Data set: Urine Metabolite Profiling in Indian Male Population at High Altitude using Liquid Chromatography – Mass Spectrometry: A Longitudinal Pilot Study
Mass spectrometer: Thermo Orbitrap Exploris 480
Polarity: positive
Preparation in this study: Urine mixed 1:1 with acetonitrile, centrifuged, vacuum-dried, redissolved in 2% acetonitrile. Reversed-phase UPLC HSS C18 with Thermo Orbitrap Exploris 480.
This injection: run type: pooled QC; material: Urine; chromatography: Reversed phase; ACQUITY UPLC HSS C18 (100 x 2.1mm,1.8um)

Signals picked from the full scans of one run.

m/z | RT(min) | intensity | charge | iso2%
203.1432 | 7.09 | 5.2e6 | - | -
270.1702 | 7.09 | 4.6e6 | - | -
477.2630 | 7.09 | 4.3e6 | - | -
343.2119 | 7.09 | 4.2e6 | - | -
537.2447 | 7.09 | 3.3e6 | - | -
443.1553 | 7.09 | 2.5e6 | - | -
213.1487 | 7.11 | 2.3e7 | - | -
295.1655 | 7.11 | 2.0e7 | 1 | -
462.2338 | 7.11 | 1.4e7 | 1 | -
313.2128 | 7.11 | 9.6e6 | - | -
372.2747 | 7.11 | 8.2e6 | - | -
287.1602 | 7.11 | 7.2e6 | - | -
411.1636 | 7.11 | 6.4e6 | - | -
505.2396 | 7.11 | 5.7e6 | - | -
177.1275 | 7.11 | 5.5e6 | - | -
335.2221 | 7.11 | 5.3e6 | - | -
295.1542 | 7.11 | 4.5e6 | - | -
371.1707 | 7.11 | 4.4e6 | - | -
359.2070 | 7.11 | 4.2e6 | - | -
473.2130 | 7.11 | 4.2e6 | - | -
159.1169 | 7.11 | 3.9e6 | - | -
317.2111 | 7.11 | 3.6e6 | - | -
502.1926 | 7.11 | 3.6e6 | - | -
267.1957 | 7.11 | 3.4e6 | - | -
502.2655 | 7.11 | 3.2e6 | - | -
355.1758 | 7.11 | 2.7e6 | - | -
516.2444 | 7.11 | 2.4e6 | - | -
337.2013 | 7.11 | 2.4e6 | - | -
245.1538 | 7.11 | 2.4e6 | - | -
380.1919 | 7.12 | 7.6e6 | - | -
446.2026 | 7.12 | 6.9e6 | - | -
527.2857 | 7.12 | 6.6e6 | - | -
279.1592 | 7.12 | 5.0e6 | - | -
233.1209 | 7.12 | 4.9e6 | - | -
501.2631 | 7.12 | 4.7e6 | - | -
373.1860 | 7.12 | 4.6e6 | - | -
207.1018 | 7.12 | 4.1e6 | - | -
487.2542 | 7.12 | 3.9e6 | - | -
500.2495 | 7.12 | 3.7e6 | - | -
320.1496 | 7.12 | 3.6e6 | - | -
151.1119 | 7.12 | 3.2e6 | - | -
558.1865 | 7.12 | 2.9e6 | - | -
368.1530 | 7.14 | 1.9e7 | 1 | -
472.2182 | 7.14 | 1.7e7 | - | -
243.1593 | 7.14 | 1.3e7 | - | -
292.1580 | 7.14 | 1.2e7 | - | -
460.2181 | 7.14 | 1.1e7 | 1 | -
268.1004 | 7.14 | 1.0e7 | - | -
290.1422 | 7.14 | 4.4e6 | - | -
223.0967 | 7.14 | 4.3e6 | - | -
503.2240 | 7.14 | 4.0e6 | - | -
491.2599 | 7.14 | 3.5e6 | - | -
361.1860 | 7.14 | 3.1e6 | - | -
552.3383 | 7.14 | 2.8e6 | - | -
416.1556 | 7.15 | 1.5e7 | - | -
153.1275 | 7.15 | 1.0e7 | - | -
486.1976 | 7.15 | 6.8e6 | - | -
418.2441 | 7.15 | 3.3e6 | - | -
562.3228 | 7.15 | 2.8e6 | - | -
404.1920 | 7.17 | 1.8e7 | 1 | -
272.1682 | 7.17 | 1.6e7 | 1 | -
473.2387 | 7.17 | 9.3e6 | - | -
476.1920 | 7.17 | 8.4e6 | 1 | -
374.1636 | 7.17 | 7.9e6 | - | -
466.3167 | 7.17 | 5.9e6 | - | -
220.0970 | 7.17 | 4.4e6 | - | -
589.2607 | 7.17 | 3.4e6 | - | -
335.1856 | 7.17 | 3.4e6 | - | -
434.2026 | 7.17 | 2.7e6 | - | -
546.2550 | 7.19 | 2.0e7 | 1 | -
399.2018 | 7.19 | 1.6e7 | 1 | -
417.2124 | 7.19 | 1.4e7 | - | -
524.3070 | 7.19 | 1.3e7 | 1 | -
237.1487 | 7.19 | 1.1e7 | - | -
498.2704 | 7.19 | 1.0e7 | - | -
241.1801 | 7.19 | 9.7e6 | - | -
544.3120 | 7.19 | 9.0e6 | - | -
313.2372 | 7.19 | 7.5e6 | - | -
295.2270 | 7.19 | 7.3e6 | - | -
532.3122 | 7.19 | 7.1e6 | - | -
185.1174 | 7.19 | 4.6e6 | - | -
353.1962 | 7.19 | 4.1e6 | - | -
645.3830 | 7.19 | 4.0e6 | - | -
277.1436 | 7.19 | 3.4e6 | - | -
181.0860 | 7.19 | 3.2e6 | - | -
293.2114 | 7.19 | 3.2e6 | - | -
495.2566 | 7.19 | 3.1e6 | - | -
261.1852 | 7.19 | 2.6e6 | - | -
408.2234 | 7.20 | 9.8e6 | - | -
490.2078 | 7.20 | 7.5e6 | - | -
253.1437 | 7.20 | 7.0e6 | - | -
247.1695 | 7.20 | 6.6e6 | - | -
261.1123 | 7.20 | 6.3e6 | - | -
430.2440 | 7.20 | 5.8e6 | - | -
279.1230 | 7.20 | 5.5e6 | - | -
164.0377 | 7.20 | 5.2e6 | - | -
507.2805 | 7.20 | 5.2e6 | - | -
387.2020 | 7.20 | 5.0e6 | - | -
471.2592 | 7.20 | 4.6e6 | - | -
281.1748 | 7.20 | 4.3e6 | - | -
392.1920 | 7.20 | 4.0e6 | - | -
369.1912 | 7.20 | 3.5e6 | - | -
215.1643 | 7.20 | 3.1e6 | - | -
275.2008 | 7.20 | 3.0e6 | - | -
187.1483 | 7.20 | 2.9e6 | - | -
404.2284 | 7.20 | 2.9e6 | - | -
357.2277 | 7.20 | 2.5e6 | - | -
145.1013 | 7.20 | 2.4e6 | - | -
504.2809 | 7.22 | 1.8e7 | 1 | -
245.1175 | 7.22 | 1.7e7 | - | -
764.4065 | 7.22 | 1.5e7 | 1 | -
360.2748 | 7.22 | 1.2e7 | - | -
201.1639 | 7.22 | 1.1e7 | - | -
237.1851 | 7.22 | 1.1e7 | - | -
263.1280 | 7.22 | 9.0e6 | - | -
395.2070 | 7.22 | 8.6e6 | - | -
298.1651 | 7.22 | 6.0e6 | - | -
506.2056 | 7.22 | 5.9e6 | - | -
336.1808 | 7.22 | 5.0e6 | - | -
281.1386 | 7.22 | 4.3e6 | - | -
436.2183 | 7.22 | 4.0e6 | - | -
358.1686 | 7.22 | 3.0e6 | - | -
451.2290 | 7.22 | 3.0e6 | - | -
574.1958 | 7.22 | 2.8e6 | - | -
492.2444 | 7.22 | 2.5e6 | - | -
201.0548 | 7.24 | 1.7e7 | - | -
388.1331 | 7.24 | 1.7e7 | - | -
454.2652 | 7.24 | 9.8e6 | - | -
413.1812 | 7.24 | 6.8e6 | - | -
500.2132 | 7.24 | 4.3e6 | - | -
297.1700 | 7.24 | 3.9e6 | - | -
405.1332 | 7.24 | 3.8e6 | - | -
351.2170 | 7.24 | 3.7e6 | - | -
362.1273 | 7.24 | 3.5e6 | - | -
431.2282 | 7.24 | 3.4e6 | - | -
498.2340 | 7.24 | 3.2e6 | - | -
492.2807 | 7.24 | 2.8e6 | - | -
316.1943 | 7.25 | 2.0e7 | - | -
448.2183 | 7.25 | 1.7e7 | 1 | 58
465.2489 | 7.25 | 1.1e7 | - | -
444.2234 | 7.25 | 8.3e6 | - | -
478.2076 | 7.25 | 7.5e6 | - | -
179.1068 | 7.25 | 6.3e6 | - | -
492.2234 | 7.25 | 5.7e6 | 1 | -
315.1805 | 7.25 | 3.9e6 | - | -
293.1750 | 7.25 | 3.2e6 | - | -
480.2250 | 7.25 | 2.8e6 | - | -
339.2170 | 7.25 | 2.7e6 | - | -
221.1208 | 7.25 | 2.5e6 | - | -
202.1440 | 7.27 | 2.1e7 | - | -
529.2397 | 7.27 | 2.1e7 | 1 | -
306.1373 | 7.27 | 2.0e7 | 1 | -
119.0856 | 7.27 | 1.4e7 | - | -
451.1944 | 7.27 | 9.7e6 | - | -
370.1687 | 7.27 | 8.6e6 | - | -
277.2164 | 7.27 | 8.5e6 | 1 | -
427.1967 | 7.27 | 7.6e6 | 1 | -
616.3694 | 7.27 | 7.3e6 | 1 | -
251.1645 | 7.27 | 6.5e6 | - | -
420.2234 | 7.27 | 4.7e6 | - | -
288.1267 | 7.27 | 4.5e6 | - | -
226.3730 | 7.27 | 3.0e6 | - | -
542.2716 | 7.27 | 3.0e6 | - | -
261.1488 | 7.27 | 2.9e6 | - | -
544.2757 | 7.27 | 2.6e6 | - | -
439.1963 | 7.27 | 2.5e6 | - | -
534.3278 | 7.28 | 1.3e7 | 1 | -
478.2652 | 7.28 | 1.2e7 | - | -
277.1800 | 7.28 | 9.9e6 | - | -
255.1593 | 7.28 | 9.3e6 | - | -
531.2554 | 7.28 | 8.4e6 | - | -
295.1907 | 7.28 | 3.5e6 | - | -
531.2806 | 7.28 | 3.4e6 | - | -
443.2280 | 7.28 | 2.8e6 | - | -
355.2118 | 7.28 | 2.6e6 | - | -
177.0911 | 7.28 | 2.6e6 | - | -
251.1280 | 7.30 | 1.5e7 | - | -
233.1174 | 7.30 | 1.2e7 | - | -
296.1859 | 7.30 | 1.1e7 | - | -
432.2234 | 7.30 | 8.2e6 | - | -
310.1653 | 7.30 | 6.8e6 | - | -
286.1652 | 7.30 | 6.6e6 | - | -
309.2063 | 7.30 | 5.7e6 | - | -
389.2176 | 7.30 | 5.1e6 | - | -
305.2113 | 7.30 | 5.0e6 | - | -
298.2015 | 7.30 | 4.9e6 | - | -
371.2069 | 7.30 | 4.2e6 | - | -
265.1801 | 7.30 | 3.6e6 | - | -
426.2853 | 7.30 | 3.4e6 | - | -
391.1969 | 7.30 | 2.5e6 | - | -
397.2224 | 7.30 | 2.5e6 | - | -
446.2390 | 7.32 | 1.6e7 | 1 | -
596.3797 | 7.32 | 1.4e7 | - | -
474.2338 | 7.32 | 7.4e6 | - | -
204.0868 | 7.32 | 6.1e6 | - | -
319.2269 | 7.32 | 5.9e6 | - | -
501.2632 | 7.32 | 4.9e6 | - | -
352.2122 | 7.32 | 4.8e6 | - | -
386.2906 | 7.32 | 4.0e6 | - | -
393.1910 | 7.32 | 3.1e6 | - | -
513.2699 | 7.32 | 2.5e6 | - | -
402.2492 | 7.32 | 2.4e6 | - | -
229.1259 | 7.33 | 1.3e7 | - | -
301.2165 | 7.33 | 1.0e7 | - | -
530.2964 | 7.33 | 9.7e6 | - | -
518.2961 | 7.33 | 7.5e6 | 1 | -
385.2225 | 7.33 | 3.3e6 | - | -
566.2238 | 7.33 | 2.8e6 | - | -
477.2485 | 7.33 | 2.6e6 | - | -
483.1980 | 7.35 | 1.2e7 | - | -
597.3640 | 7.35 | 7.4e6 | - | -
440.1920 | 7.35 | 7.0e6 | - | -
147.0805 | 7.35 | 6.6e6 | - | -
222.1127 | 7.35 | 5.1e6 | - | -
508.2215 | 7.35 | 5.0e6 | - | -
307.1907 | 7.35 | 4.9e6 | - | -
550.3228 | 7.35 | 3.5e6 | - | -
189.1639 | 7.35 | 3.0e6 | - | -
615.3742 | 7.37 | 1.8e7 | 1 | -
632.4007 | 7.37 | 1.4e7 | - | -
221.1538 | 7.37 | 1.3e7 | 1 | -
454.2652 | 7.37 | 1.2e7 | - | -
239.1644 | 7.37 | 1.1e7 | - | -
442.2077 | 7.37 | 1.0e7 | - | -
401.2176 | 7.37 | 1.0e7 | - | -
249.1488 | 7.37 | 9.9e6 | - | -
437.2387 | 7.37 | 9.8e6 | - | -
419.2281 | 7.37 | 8.8e6 | - | -
415.1968 | 7.37 | 8.6e6 | - | -
318.1737 | 7.37 | 7.8e6 | - | -
225.1851 | 7.37 | 5.7e6 | - | -
675.4066 | 7.37 | 5.4e6 | - | -
231.1382 | 7.37 | 5.2e6 | - | -
371.2432 | 7.37 | 5.0e6 | - | -
179.1432 | 7.37 | 4.1e6 | - | -
263.1644 | 7.37 | 4.0e6 | - | -
207.1745 | 7.37 | 3.6e6 | - | -
161.1326 | 7.37 | 3.4e6 | - | -
506.2601 | 7.37 | 3.0e6 | - | -
350.1637 | 7.37 | 2.6e6 | - | -
459.2217 | 7.37 | 2.6e6 | - | -
546.2916 | 7.37 | 2.6e6 | - | -
298.1838 | 7.38 | 1.4e7 | 1 | -
528.3173 | 7.38 | 1.2e7 | - | -
571.3230 | 7.38 | 7.7e6 | - | -
428.3012 | 7.38 | 7.3e6 | - | -
384.1844 | 7.38 | 6.3e6 | - | -
315.1958 | 7.38 | 5.6e6 | - | -
425.1812 | 7.38 | 4.8e6 | - | -
367.2118 | 7.38 | 2.9e6 | - | -
406.2077 | 7.40 | 1.5e7 | - | -
253.1437 | 7.40 | 9.7e6 | - | -
318.2100 | 7.40 | 8.5e6 | - | -
398.2000 | 7.40 | 6.8e6 | - | -
463.2545 | 7.40 | 5.7e6 | - | -
517.3017 | 7.40 | 4.3e6 | - | -
443.1916 | 7.40 | 2.9e6 | - | -
499.2907 | 7.40 | 2.7e6 | - | -
602.3540 | 7.42 | 1.5e7 | 1 | -
629.3894 | 7.42 | 1.1e7 | 1 | -
321.1813 | 7.42 | 1.0e7 | - | -
163.0755 | 7.42 | 1.0e7 | - | -
438.2338 | 7.42 | 8.8e6 | - | -
548.3072 | 7.42 | 7.4e6 | - | -
643.3809 | 7.42 | 6.6e6 | - | -
373.2225 | 7.42 | 4.4e6 | - | -
516.2446 | 7.42 | 3.7e6 | - | -
287.2372 | 7.42 | 3.4e6 | - | -
379.2120 | 7.42 | 3.3e6 | - | -
355.2634 | 7.42 | 3.2e6 | - | -
373.2739 | 7.42 | 3.1e6 | - | -
495.2230 | 7.43 | 1.9e7 | - | -
572.2706 | 7.43 | 1.3e7 | 1 | -
253.1801 | 7.43 | 7.9e6 | - | -
532.3123 | 7.43 | 7.6e6 | - | -
311.1968 | 7.43 | 7.2e6 | - | -
557.2710 | 7.43 | 6.2e6 | - | -
135.0805 | 7.43 | 5.9e6 | - | -
319.1906 | 7.43 | 5.8e6 | - | -
269.2266 | 7.43 | 4.7e6 | - | -
257.2266 | 7.45 | 2.0e7 | - | -
626.3531 | 7.45 | 1.0e7 | 1 | -
350.2329 | 7.45 | 8.9e6 | - | -
358.1687 | 7.45 | 8.9e6 | - | -
529.2945 | 7.45 | 6.6e6 | - | -
364.2487 | 7.45 | 4.7e6 | - | -
318.2640 | 7.45 | 3.4e6 | - | -
454.2439 | 7.45 | 3.2e6 | - | -
466.1980 | 7.45 | 3.0e6 | - | -
489.2446 | 7.45 | 2.7e6 | - | -
476.2318 | 7.47 | 2.1e7 | 1 | -
448.2183 | 7.47 | 1.5e7 | 1 | -
215.1432 | 7.47 | 1.3e7 | 1 | -
431.1681 | 7.47 | 8.6e6 | - | -
405.2640 | 7.47 | 8.5e6 | - | -
445.2437 | 7.47 | 8.1e6 | - | -
466.3168 | 7.47 | 8.0e6 | - | -
523.2864 | 7.47 | 5.1e6 | - | -
337.2377 | 7.47 | 4.2e6 | - | -
251.2008 | 7.47 | 4.1e6 | - | -
427.2331 | 7.47 | 3.7e6 | - | -
369.2276 | 7.47 | 3.7e6 | - | -
323.1858 | 7.47 | 3.4e6 | - | -
287.2219 | 7.47 | 3.1e6 | - | -
269.2114 | 7.47 | 2.8e6 | - | -
485.2364 | 7.47 | 2.8e6 | - | -
428.2284 | 7.48 | 1.6e7 | 1 | -
436.2547 | 7.48 | 1.2e7 | - | -
434.2390 | 7.48 | 8.5e6 | - | -
417.2125 | 7.48 | 7.9e6 | - | -
241.1800 | 7.48 | 7.3e6 | - | -
249.1851 | 7.48 | 5.9e6 | - | -
502.2651 | 7.48 | 4.6e6 | - | -
479.2597 | 7.48 | 3.7e6 | - | -
477.2448 | 7.48 | 3.5e6 | - | -
220.1779 | 7.48 | 3.1e6 | - | -
473.2496 | 7.48 | 3.1e6 | - | -
291.1958 | 7.48 | 2.8e6 | - | -
187.1483 | 7.48 | 2.4e6 | - | -
224.1283 | 7.50 | 2.1e7 | - | -
323.1968 | 7.50 | 2.0e7 | 1 | -
276.1994 | 7.50 | 1.7e7 | - | -
485.2135 | 7.50 | 1.2e7 | - | -
344.2257 | 7.50 | 8.2e6 | - | -
323.2583 | 7.50 | 7.7e6 | - | -
646.4164 | 7.50 | 7.4e6 | - | -
317.2114 | 7.50 | 3.7e6 | - | -
263.2120 | 7.50 | 3.3e6 | - | -
460.2545 | 7.50 | 3.0e6 | - | -
355.2483 | 7.50 | 2.5e6 | - | -
435.1994 | 7.50 | 2.5e6 | - | -
471.2344 | 7.50 | 2.4e6 | - | -
487.2291 | 7.51 | 1.4e7 | 1 | -
332.1530 | 7.51 | 9.3e6 | - | -
493.2438 | 7.51 | 7.5e6 | - | -
426.1950 | 7.51 | 6.7e6 | - | -
494.2601 | 7.51 | 6.2e6 | - | -
164.0377 | 7.51 | 5.9e6 | - | -
305.2478 | 7.51 | 5.4e6 | - | -
306.1738 | 7.51 | 4.6e6 | - | -
256.1909 | 7.51 | 3.9e6 | - | -
536.3435 | 7.51 | 3.8e6 | - | -
341.2689 | 7.51 | 2.9e6 | - | -
346.2129 | 7.53 | 1.4e7 | - | -
509.2864 | 7.53 | 5.9e6 | - | -
507.3001 | 7.53 | 4.7e6 | - | -
318.2278 | 7.53 | 4.6e6 | - | -
325.2740 | 7.53 | 4.3e6 | - | -
327.2169 | 7.53 | 4.2e6 | - | -
300.2171 | 7.53 | 3.8e6 | - | -
519.3172 | 7.53 | 2.9e6 | - | -
354.1010 | 7.55 | 1.6e7 | 1 | -
534.3280 | 7.55 | 9.9e6 | - | -
396.1844 | 7.55 | 4.4e6 | - | -
527.2969 | 7.56 | 1.9e7 | 1 | -
346.2592 | 7.56 | 1.5e7 | - | -
928.4549 | 7.56 | 8.4e6 | - | -
950.5478 | 7.56 | 5.1e6 | 1 | -
558.2298 | 7.56 | 3.1e6 | - | -
343.2120 | 7.56 | 3.0e6 | - | -
228.1596 | 7.56 | 2.7e6 | - | -
207.1745 | 7.56 | 2.6e6 | - | -
584.3434 | 7.56 | 2.5e6 | - | -
299.1968 | 7.58 | 2.3e7 | - | -
467.1530 | 7.58 | 1.6e7 | - | -
489.2448 | 7.58 | 9.0e6 | - | -
542.2715 | 7.58 | 7.7e6 | - | -
199.1483 | 7.58 | 6.9e6 | - | -
518.2965 | 7.58 | 3.4e6 | - | -
306.2067 | 7.58 | 3.0e6 | - | -
906.3609 | 7.58 | 2.7e6 | - | -
386.2001 | 7.60 | 2.3e7 | 1 | -
215.1432 | 7.60 | 1.6e7 | - | -
452.2496 | 7.60 | 1.5e7 | 1 | -
366.2643 | 7.60 | 1.2e7 | 1 | -
474.2703 | 7.60 | 7.6e6 | - | -
368.1894 | 7.60 | 7.6e6 | - | -
993.5535 | 7.60 | 6.1e6 | 1 | -
407.2798 | 7.60 | 5.6e6 | - | -
263.2008 | 7.60 | 5.3e6 | - | -
326.2329 | 7.60 | 3.9e6 | - | -
514.2649 | 7.60 | 3.4e6 | - | -
506.2965 | 7.61 | 1.6e7 | - | -
448.2547 | 7.61 | 1.3e7 | - | -
531.3104 | 7.61 | 5.7e6 | - | -
255.1957 | 7.61 | 5.4e6 | - | -
402.1952 | 7.61 | 4.0e6 | - | -
288.1597 | 7.61 | 3.8e6 | - | -
471.2598 | 7.61 | 3.6e6 | - | -
491.2603 | 7.61 | 3.3e6 | - | -
427.1604 | 7.63 | 1.2e7 | 1 | -
528.3171 | 7.63 | 1.1e7 | - | -
408.2234 | 7.63 | 9.2e6 | - | -
409.1498 | 7.63 | 3.8e6 | - | -
609.3636 | 7.63 | 3.4e6 | 1 | -
419.2284 | 7.63 | 2.5e6 | - | -
344.1894 | 7.65 | 1.1e7 | - | -
321.2427 | 7.65 | 1.0e7 | 1 | -
626.3901 | 7.65 | 6.0e6 | 1 | -
669.3959 | 7.65 | 3.3e6 | - | -
